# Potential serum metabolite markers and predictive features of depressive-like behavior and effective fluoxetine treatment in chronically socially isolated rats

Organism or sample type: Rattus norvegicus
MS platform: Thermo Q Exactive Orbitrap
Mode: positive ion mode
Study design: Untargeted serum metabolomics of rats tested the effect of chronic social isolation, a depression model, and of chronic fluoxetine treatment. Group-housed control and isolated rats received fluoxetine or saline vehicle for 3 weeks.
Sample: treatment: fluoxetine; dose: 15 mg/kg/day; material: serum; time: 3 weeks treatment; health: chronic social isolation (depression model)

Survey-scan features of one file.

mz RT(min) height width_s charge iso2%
160.0754 18.18 2.2e4 79 - -
277.2000 18.18 2.2e4 50 - -
83.0577 18.23 3.6e5 50 - -
165.0463 18.23 3.0e4 307 - -
119.0602 18.23 2.3e4 307 - -
662.8830 18.34 2.7e4 13 2 -
128.0703 18.40 6.0e5 50 - -
76.0392 18.40 2.4e5 13 - -
107.9666 18.40 4.9e4 149 - -
94.0618 18.40 3.2e4 109 - -
202.1910 18.45 8.0e4 13 - -
270.9768 18.45 3.1e4 122 - -
82.9448 18.45 2.7e4 159 - -
164.9202 18.45 2.6e4 139 - -
174.1121 18.45 2.1e4 172 - -
144.9819 18.51 6.0e5 27 - -
130.0860 18.51 5.5e5 17 - -
104.0704 18.51 3.2e5 46 1 -
161.1281 18.51 1.0e5 20 - -
204.1338 18.51 5.6e4 13 - -
250.1770 18.51 5.5e4 132 - -
123.0912 18.51 3.4e4 40 - -
192.1015 18.51 2.3e4 169 - -
147.1682 18.51 2.2e4 277 - -
206.1515 18.56 8.6e5 23 2 -
165.1019 18.56 2.7e4 69 - -
182.0809 18.56 2.5e4 106 - -
92.1100 18.56 2.3e4 234 - -
121.0839 18.56 2.2e4 96 - -
156.1493 18.67 1.8e5 16 - -
172.1441 18.67 3.2e4 83 - -
155.0811 18.67 2.5e4 389 - -
130.1337 18.73 2.9e5 13 - -
113.1071 18.73 6.8e4 16 - -
115.0539 18.73 2.2e4 93 - -
126.1024 18.84 4.8e5 16 - -
117.1384 18.84 2.6e5 30 - -
109.0759 18.84 1.1e5 20 - -
75.0633 18.84 3.0e4 261 - -
148.9350 18.84 2.3e4 83 - -
64.0159 18.89 8.8e5 23 - -
130.0861 18.89 4.9e5 26 - -
154.0859 18.89 3.4e4 228 - -
238.0823 18.89 3.1e4 99 - -
73.0840 18.89 2.2e4 172 - -
121.9741 18.89 2.1e4 106 - -
132.9869 18.89 2.1e4 109 - -
130.1588 18.95 4.5e5 36 - -
252.1257 19.00 6.0e4 13 - -
83.0522 19.00 5.9e4 40 - -
143.1540 19.06 3.5e4 16 - -
126.1275 19.06 3.0e4 129 - -
128.0703 19.11 4.9e5 30 - -
317.2175 19.11 5.6e4 17 - -
188.1753 19.17 2.9e5 17 - -
874.4463 19.17 2.9e5 23 2 -
874.6970 19.17 2.6e5 23 - -
874.1951 19.17 1.5e5 23 1 -
879.9396 19.17 3.5e4 30 - -
880.1912 19.17 3.2e4 26 - -
81.0472 19.17 2.7e4 40 - -
124.0823 19.17 2.1e4 96 - -
174.1596 19.28 2.9e4 23 - -
154.9898 19.33 1.1e6 13 - -
224.0111 19.33 7.2e5 13 - -
110.0198 19.33 6.4e5 13 - -
138.9950 19.33 5.7e5 13 - -
180.9894 19.33 3.4e5 13 - -
139.9876 19.33 2.8e5 13 - -
141.9578 19.33 2.6e5 13 - -
196.0164 19.33 2.6e5 13 - -
226.0115 19.33 2.3e5 13 - -
76.0392 19.33 2.1e5 237 - -
181.9878 19.33 2.1e5 13 - -
186.9805 19.33 2.0e5 13 - -
223.9879 19.33 2.0e5 13 - -
155.9736 19.33 2.0e5 13 - -
180.0214 19.33 1.8e5 13 - -
195.0051 19.33 1.6e5 13 - -
181.0140 19.33 1.6e5 13 - -
200.9961 19.33 1.3e5 13 - -
153.0106 19.33 1.2e5 13 - -
354.9308 19.33 1.1e5 17 - -
141.9831 19.33 1.1e5 13 - -
157.0056 19.33 1.1e5 13 - -
169.9769 19.33 1.1e5 13 - -
103.9549 19.33 1.0e5 20 - -
137.9871 19.33 9.5e4 13 - -
195.9931 19.33 8.2e4 20 - -
201.9904 19.33 7.3e4 17 - -
113.9633 19.33 7.3e4 17 - -
209.9455 19.33 7.2e4 13 - -
128.9505 19.33 7.1e4 13 - -
238.0268 19.33 6.9e4 23 - -
391.2831 19.33 6.2e4 547 - -
152.9945 19.33 6.0e4 17 - -
196.0035 19.33 5.8e4 13 - -
126.0660 19.33 5.3e4 491 - -
167.9982 19.33 4.1e4 30 - -
388.3410 19.33 3.7e4 425 - -
